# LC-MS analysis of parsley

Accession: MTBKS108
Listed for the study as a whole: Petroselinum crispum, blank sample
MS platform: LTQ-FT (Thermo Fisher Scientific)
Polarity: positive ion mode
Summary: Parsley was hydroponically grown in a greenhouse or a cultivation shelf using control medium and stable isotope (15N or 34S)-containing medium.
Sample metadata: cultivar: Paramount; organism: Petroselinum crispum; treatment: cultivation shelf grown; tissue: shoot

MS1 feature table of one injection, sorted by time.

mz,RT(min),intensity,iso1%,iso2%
691.1324,37.66,5.0e4,-,-
447.2226,37.66,3.9e4,22,-
614.3425,37.69,5.9e4,-,-
727.2082,37.72,1.4e5,39,10
458.2597,37.72,1.0e5,23,-
309.1908,37.72,9.1e4,18,-
881.4591,37.72,4.4e4,55,-
452.1917,37.72,3.8e4,22,-
412.2178,37.82,4.6e4,20,-
339.0922,37.82,3.8e4,-,-
614.3525,37.95,4.2e4,-,-
727.1156,38.02,5.4e4,43,19
452.2128,38.02,4.6e4,28,-
1453.3413,38.05,1.4e5,76,35
479.1187,38.05,7.0e4,30,-
614.3105,38.12,5.6e4,-,-
552.8855,38.12,5.0e4,-,-
691.0982,38.12,4.8e4,-,-
502.6205,38.12,3.6e4,-,-
556.2395,38.15,1.1e5,39,-
1167.3997,38.15,4.2e4,49,-
406.2436,38.22,4.6e4,25,-
829.2042,38.25,4.3e4,39,-
881.4597,38.29,9.8e4,42,17
552.8799,38.29,5.0e4,-,-
486.2912,38.29,5.0e4,-,-
389.2171,38.29,3.8e4,-,-
898.4866,38.32,6.4e4,41,-
479.1890,38.32,5.3e4,21,-
485.2230,38.36,8.1e4,18,-
741.2030,38.36,7.6e4,42,-
552.9014,38.36,4.8e4,-,-
614.3245,38.42,5.3e4,-,-
552.8932,38.48,4.8e4,-,-
691.1127,38.48,4.5e4,-,-
346.1497,38.57,4.9e4,21,-
661.3072,38.57,4.5e4,51,-
350.2174,38.57,4.1e4,-,-
665.3748,38.60,5.5e4,33,-
462.1430,38.63,1.3e5,22,-
614.3266,38.63,5.0e4,-,-
325.1395,38.63,3.9e4,-,-
281.1594,38.70,4.6e4,16,-
451.1578,38.70,4.1e4,-,-
413.2019,38.73,3.7e4,15,-
518.2446,38.77,6.9e4,13,-
501.2179,38.80,8.3e4,-,-
816.4227,38.80,5.1e4,35,-
614.3427,38.83,5.6e4,-,-
207.1378,38.83,5.1e4,-,-
535.1086,38.86,1.1e5,22,-
614.3358,38.86,6.4e4,-,-
691.1263,38.86,5.4e4,-,-
502.6400,38.86,3.9e4,-,-
789.8557,38.86,3.7e4,-,-
885.4338,38.89,8.3e4,49,13
519.2437,38.89,6.6e4,18,-
919.3462,38.89,5.9e4,41,-
207.1380,38.89,5.7e4,-,-
387.1945,38.89,5.6e4,-,-
369.1908,38.89,4.7e4,23,-
425.0927,38.89,4.7e4,-,-
425.1573,38.89,3.8e4,-,-
432.2593,38.93,1.4e5,26,-
790.4229,38.93,1.2e5,31,11
550.1771,38.93,6.9e4,26,-
400.2179,38.96,7.9e4,17,-
614.3181,38.96,6.5e4,-,-
786.4125,38.96,6.5e4,46,-
813.2092,38.96,6.3e4,36,-
404.2280,38.96,5.9e4,16,-
691.1045,38.96,5.5e4,-,-
552.8887,38.96,5.5e4,-,-
509.2232,38.96,5.2e4,29,-
866.4392,38.96,5.1e4,47,-
502.6237,38.96,4.0e4,-,-
631.2599,38.99,1.2e5,31,6
480.2441,38.99,8.5e4,19,-
613.2495,38.99,6.9e4,36,-
389.2171,39.06,5.1e4,-,-
614.3600,39.06,4.1e4,-,-
552.9268,39.06,3.7e4,-,-
516.2652,39.16,6.4e4,19,-
565.1190,39.16,3.9e4,28,-
500.1731,39.19,9.8e4,25,-
497.2593,39.19,3.7e4,21,-
614.3484,39.22,4.1e4,-,-
552.9154,39.22,3.6e4,-,-
549.1239,39.26,4.1e4,31,-
679.2237,39.39,8.5e4,43,9
427.0872,39.39,4.2e4,-,-
691.1156,39.43,4.2e4,-,-
511.2387,39.50,5.2e4,23,-
406.2435,39.53,6.5e4,17,-
614.3102,39.53,4.4e4,-,-
465.2330,39.63,1.1e5,27,-
631.2596,39.63,1.0e5,34,8
491.1912,39.66,8.4e4,26,-
552.8985,39.66,5.4e4,-,-
480.2438,39.66,4.1e4,-,-
400.2177,39.69,8.5e4,-,-
552.9093,39.69,4.7e4,-,-
691.1356,39.69,4.2e4,-,-
443.2976,39.75,4.5e4,21,-
309.1908,39.79,4.5e4,14,-
552.9014,39.79,4.4e4,-,-
404.1186,39.79,4.0e4,20,-
614.3104,39.85,4.7e4,-,-
516.2651,39.85,4.4e4,-,-
621.1814,39.85,4.3e4,42,-
691.0989,39.85,4.2e4,-,-
413.1078,39.92,7.9e4,24,-
562.1768,39.92,5.9e4,32,-
522.2182,39.99,1.1e5,20,-
614.3197,39.99,5.0e4,-,-
552.8890,39.99,4.6e4,-,-
521.2018,40.02,4.3e4,35,-
556.2391,40.06,5.0e4,41,-
364.1682,40.09,5.5e4,-,-
482.2596,40.12,1.1e5,24,-
441.2330,40.12,5.2e4,-,-
345.1544,40.16,5.4e4,-,-
725.3229,40.19,3.8e4,41,-
380.1915,40.22,7.5e4,19,-
861.4335,40.22,4.5e4,45,-
432.1864,40.29,7.8e4,21,-
646.2920,40.32,6.6e4,-,-
502.6392,40.32,4.0e4,-,-
633.2752,40.32,3.7e4,-,-
614.3358,40.38,5.8e4,-,-
706.2352,40.38,4.9e4,36,-
450.1970,40.42,1.3e5,17,-
772.3235,40.45,5.6e4,34,-
623.2550,40.45,3.8e4,-,-
631.2599,40.48,8.6e4,26,-
552.8960,40.48,4.5e4,-,-
752.2615,40.48,3.9e4,-,-
571.1870,40.51,1.4e5,25,-
430.1344,40.51,1.3e5,20,-
465.2331,40.51,7.4e4,-,-
511.2387,40.51,4.5e4,35,-
395.0971,40.51,4.4e4,20,-
569.3207,40.51,4.3e4,66,-
967.3886,40.51,3.6e4,47,-
691.1023,40.54,5.3e4,-,-
669.2968,40.57,6.2e4,29,-
497.1138,40.57,5.2e4,31,-
683.2163,40.57,3.9e4,37,-
854.2358,40.57,3.8e4,40,-
614.3524,40.60,6.6e4,-,-
552.9196,40.60,5.8e4,-,-
361.0895,40.60,4.6e4,-,-
553.1767,40.60,4.4e4,-,-
502.6557,40.60,3.8e4,-,-
340.1027,40.64,6.1e4,18,-
456.2440,40.67,1.4e5,20,-
389.2170,40.67,5.9e4,-,-
507.2073,40.67,4.3e4,-,-
484.2755,40.67,3.6e4,-,-
393.1755,40.70,4.9e4,-,-
756.3289,40.73,4.4e4,37,-
552.8847,40.76,5.3e4,-,-
502.6253,40.76,3.8e4,-,-
517.2280,40.83,9.9e4,30,-
552.8909,40.93,4.6e4,-,-
323.2064,40.96,7.8e4,-,-
495.1838,40.96,7.1e4,-,-
465.2330,40.96,6.7e4,-,-
472.2753,40.99,7.0e4,27,-
609.2754,40.99,5.1e4,27,-
457.2280,40.99,3.9e4,-,-
385.1857,41.02,7.9e4,18,-
552.8706,41.02,3.6e4,-,-
425.1443,41.08,1.1e5,21,-
441.1966,41.08,1.1e5,20,-
339.0921,41.08,8.2e4,14,-
513.1603,41.08,7.2e4,28,-
530.1870,41.08,7.1e4,28,-
339.1074,41.08,5.5e4,-,-
881.3862,41.08,5.5e4,54,-
458.2232,41.12,1.3e5,22,-
614.3137,41.15,4.7e4,-,-
415.1235,41.18,3.7e4,25,-
542.2596,41.25,5.8e4,34,-
552.9013,41.25,4.8e4,-,-
432.1500,41.25,4.3e4,28,-
533.2595,41.25,3.6e4,38,-
373.1129,41.28,6.3e4,-,-
412.2177,41.28,5.1e4,14,-
363.1802,41.28,4.7e4,-,-
681.1663,41.32,1.1e5,28,-
614.3238,41.32,5.7e4,-,-
552.8930,41.32,5.4e4,-,-
570.2757,41.35,7.6e4,31,-
614.3073,41.35,6.3e4,-,-
552.8795,41.35,5.5e4,-,-
507.2074,41.35,4.4e4,35,-
463.2175,41.42,4.1e4,16,-
552.9089,41.42,4.0e4,-,-
611.1609,41.45,7.3e4,36,-
614.3414,41.48,4.3e4,-,-
465.2330,41.51,6.8e4,28,-
614.3066,41.51,4.7e4,-,-
552.8788,41.51,3.9e4,-,-
551.2335,41.51,3.7e4,38,-
458.2595,41.51,3.6e4,26,-
467.2487,41.55,7.5e4,20,-
482.2595,41.55,7.4e4,23,-
389.2169,41.55,4.1e4,20,-
609.2756,41.55,4.0e4,31,-
614.3158,41.58,5.5e4,-,-
512.2339,41.61,4.1e4,-,-
552.9219,41.68,5.1e4,-,-
691.1500,41.68,4.7e4,-,-
542.2445,41.71,1.1e5,19,-
425.1442,41.71,9.1e4,25,-
768.2717,41.71,5.7e4,60,-
614.3428,41.71,5.5e4,-,-
345.1373,41.71,5.3e4,-,-
691.1639,41.71,4.1e4,-,-
327.1075,41.75,1.1e5,19,-
323.2062,41.75,5.3e4,-,-
478.2283,41.75,4.8e4,-,-
751.2450,41.75,4.7e4,40,25
614.3300,41.78,6.7e4,-,-
691.1138,41.78,6.3e4,-,-
552.8962,41.78,6.1e4,-,-
472.2753,41.78,5.7e4,28,-
781.3487,41.78,5.4e4,40,-
502.6351,41.78,4.0e4,-,-
675.1898,41.78,3.6e4,-,-
653.2077,41.81,1.4e5,31,-
365.0633,41.81,5.7e4,21,-
419.1912,41.81,5.7e4,29,-
349.0893,41.81,4.3e4,-,-
372.1653,41.81,3.7e4,-,-
401.1806,41.85,1.1e5,25,-
762.3182,41.85,9.8e4,36,12
599.1809,41.85,7.4e4,23,-
711.1771,41.85,7.3e4,36,-
552.9044,41.85,7.0e4,-,-
502.6420,41.85,4.7e4,-,-
789.8540,41.85,3.8e4,-,-
670.2345,41.88,1.1e5,34,-
614.3359,41.88,7.8e4,-,-
745.2917,41.88,6.9e4,34,-
614.3489,41.91,7.9e4,-,-
608.2189,41.91,7.4e4,30,-
552.9138,41.91,7.2e4,-,-
691.1391,41.91,6.5e4,-,-
707.1273,41.91,5.4e4,-,-
502.6509,41.91,5.3e4,-,-
445.1340,41.91,5.0e4,20,-
489.1604,41.91,4.6e4,-,-
519.1861,41.91,4.2e4,34,-
677.1660,41.91,4.2e4,25,-
789.8683,41.91,4.0e4,-,-
614.3279,42.04,6.2e4,-,-
843.2188,42.04,5.5e4,37,-
535.2751,42.08,1.3e5,23,-
413.1079,42.08,1.3e5,17,-
430.1344,42.08,9.7e4,18,-
473.2133,42.08,4.9e4,-,-
339.1074,42.11,3.6e4,20,-
443.1913,42.19,8.6e4,25,-
482.2597,42.22,7.1e4,18,-
385.1858,42.22,4.4e4,21,-
899.2460,42.22,3.8e4,39,-
691.1112,42.25,4.7e4,-,-
522.2909,42.25,4.4e4,26,-
653.2819,42.29,1.0e5,36,-
549.2906,42.29,4.1e4,35,-
727.2080,42.35,8.8e4,36,10
1041.3102,42.35,4.4e4,48,-
829.2190,42.39,6.8e4,45,13
626.2457,42.39,4.4e4,32,-
370.2435,42.42,5.0e4,-,-
585.2392,42.42,4.4e4,48,-
449.2383,42.42,4.1e4,25,-
552.9128,42.42,4.0e4,-,-
484.2754,42.46,6.4e4,24,-
342.2123,42.46,4.9e4,-,-
480.2440,42.49,8.3e4,23,-
513.2544,42.52,7.1e4,27,-
614.3205,42.61,4.9e4,-,-
552.8955,42.64,7.4e4,-,-
691.1151,42.64,7.0e4,-,-
411.1284,42.64,3.9e4,-,-
1270.3849,42.67,7.9e4,65,25
640.7165,42.70,1.4e5,54,-
614.3092,42.70,9.3e4,-,-
552.8799,42.70,8.3e4,-,-
691.0946,42.70,8.2e4,-,-
502.6211,42.70,5.4e4,-,-
1382.1411,42.70,4.4e4,-,-
394.9177,42.70,3.8e4,-,-
921.4511,42.70,3.6e4,-,-
502.6408,42.74,4.2e4,-,-
645.1127,42.74,3.7e4,-,-
395.1914,42.77,1.2e5,-,-
411.1289,42.77,8.2e4,23,-
614.3389,42.77,7.6e4,-,-
393.1182,42.77,5.5e4,24,-
611.1614,42.80,5.9e4,-,-
341.1383,42.80,5.3e4,24,-
629.1485,42.80,5.2e4,42,-
1128.4163,42.80,4.2e4,68,-
1093.3780,42.83,7.5e4,54,-
311.1278,42.83,5.8e4,-,-
614.3581,42.83,4.7e4,-,-
475.2176,42.83,4.5e4,-,-
472.1531,42.83,4.1e4,-,-
691.1301,42.86,8.8e4,-,-
488.1768,42.86,7.7e4,-,-
699.2810,42.86,5.3e4,40,-
552.9238,42.86,4.0e4,-,-
614.3472,42.89,8.3e4,-,-
552.9132,42.89,8.0e4,-,-
691.1385,42.89,7.9e4,-,-
861.4346,42.89,6.4e4,36,-
502.6499,42.89,4.8e4,-,-
377.1808,42.89,4.2e4,-,-
475.2179,42.92,5.1e4,-,-
1105.7966,42.92,3.8e4,-,-
552.9033,42.95,8.6e4,-,-
1160.3850,42.95,8.1e4,54,15
441.2334,42.95,5.2e4,25,-
502.6408,42.95,5.1e4,-,-
502.6322,42.95,4.7e4,-,-
979.2739,42.98,3.6e4,70,-
691.0892,43.01,6.1e4,-,-
552.8766,43.01,6.1e4,-,-
653.2823,43.01,4.6e4,43,-
603.1931,43.01,4.3e4,18,-
695.2488,43.01,4.0e4,32,-
502.6175,43.01,3.9e4,-,-
552.9022,43.04,6.6e4,-,-
691.1211,43.04,6.4e4,-,-
721.2543,43.07,8.1e4,-,-
513.2546,43.07,5.8e4,35,-
643.3178,43.07,4.5e4,-,-
614.3124,43.10,6.5e4,-,-
859.4179,43.10,4.1e4,40,-
697.1980,43.30,1.1e5,37,-
691.0991,43.30,5.4e4,-,-
752.1864,43.36,3.9e4,44,-
475.2176,43.39,7.8e4,24,-
467.2488,43.42,7.8e4,16,-
415.1599,43.46,8.9e4,23,-
478.2756,43.48,1.3e5,48,-
713.2298,43.48,9.5e4,34,13
434.2022,43.48,6.2e4,-,-
501.2333,43.48,4.8e4,33,48
605.1718,43.48,4.4e4,29,-
614.3243,43.51,6.5e4,-,-
691.1123,43.51,5.4e4,-,-
339.1075,43.51,5.2e4,21,-
371.2064,43.54,1.1e5,24,-
499.1812,43.54,9.7e4,27,-
730.2553,43.54,4.1e4,32,-
502.6230,43.54,3.7e4,-,-
614.3336,43.57,6.2e4,-,-
691.1227,43.57,5.3e4,-,-
547.2025,43.57,5.2e4,21,-
385.1494,43.57,5.1e4,25,-
363.1650,43.57,4.6e4,-,-
502.6414,43.57,3.7e4,-,-
614.3445,43.62,7.9e4,-,-
701.1946,43.62,7.8e4,30,-
503.1914,43.66,5.9e4,37,-
614.3109,43.69,7.4e4,-,-
691.0983,43.69,6.2e4,-,-
552.8829,43.69,5.9e4,-,-
764.2407,43.69,4.3e4,39,-
502.6196,43.69,4.2e4,-,-
789.8232,43.69,3.7e4,-,-
1064.3271,43.72,1.1e5,50,16
614.2994,43.72,7.2e4,-,-
734.2647,43.72,6.8e4,42,13
552.8715,43.72,6.5e4,-,-
691.0834,43.72,6.0e4,-,-
539.3428,43.79,4.2e4,-,-
614.3344,43.82,6.1e4,-,-
552.9044,43.82,5.4e4,-,-
516.2012,43.86,9.1e4,-,-
423.1287,43.86,5.9e4,18,-
611.2339,43.86,4.9e4,41,-
691.1042,43.89,4.4e4,-,-
757.1983,43.96,4.0e4,36,-
699.2650,43.99,7.7e4,35,-
711.2880,43.99,6.7e4,46,-
614.3261,43.99,6.0e4,-,-
552.8959,43.99,5.6e4,-,-
691.1137,43.99,5.1e4,-,-
696.3860,43.99,5.0e4,56,-
513.2544,43.99,4.2e4,26,-
764.2401,44.02,4.3e4,-,-
571.2598,44.06,6.6e4,23,-
776.2402,44.06,5.9e4,45,-
659.1820,44.09,8.8e4,36,-
